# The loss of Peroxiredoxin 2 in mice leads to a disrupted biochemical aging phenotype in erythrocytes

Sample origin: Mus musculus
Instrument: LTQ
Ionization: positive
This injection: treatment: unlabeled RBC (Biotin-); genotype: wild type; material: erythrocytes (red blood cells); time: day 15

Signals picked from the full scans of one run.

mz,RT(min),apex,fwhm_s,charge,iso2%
392.1,5.40,5.7e4,14,-,-
469.4,5.40,5.3e4,4,-,-
264.2,5.40,3.9e4,4,-,-
843.5,5.40,3.9e4,5,-,-
236.2,5.40,3.1e4,2,-,-
798.9,5.40,2.8e4,3,-,-
852.7,5.40,2.6e4,4,-,-
829.3,5.40,2.6e4,4,-,-
820.2,5.40,2.4e4,4,-,-
786.6,5.40,2.2e4,10,-,-
578.2,5.40,2.1e4,2,-,-
729.3,5.40,2.0e4,6,-,-
572.3,5.40,2.0e4,7,-,-
807.5,5.40,2.0e4,10,-,-
724.8,5.40,1.8e4,8,-,-
762.3,5.40,1.8e4,6,1,-
693.1,5.40,1.6e4,3,-,-
179.2,5.40,1.6e4,16,-,-
564.3,5.40,1.3e4,6,-,-
695.4,5.40,1.3e4,2,-,-
177.1,5.40,1.2e4,5,-,-
104.2,5.40,1.1e4,6,-,-
495.4,5.41,3.1e4,5,-,-
507.5,5.41,2.9e4,4,-,-
452.2,5.41,2.5e4,8,-,-
822.5,5.41,1.9e4,3,-,-
100.2,5.41,1.8e4,18,-,-
692.3,5.41,1.6e4,4,-,-
731.5,5.41,1.5e4,3,-,-
535.3,5.41,3.4e4,2,-,-
493.3,5.41,2.6e4,5,-,-
540.3,5.41,2.6e4,6,-,-
490.3,5.41,2.5e4,8,-,-
465.2,5.41,2.3e4,12,-,-
824.8,5.41,2.2e4,3,-,-
793.4,5.41,1.9e4,2,-,-
861.5,5.41,1.6e4,6,-,-
649.4,5.41,1.5e4,5,-,-
189.2,5.41,1.3e4,14,-,-
593.3,5.41,1.3e4,7,-,-
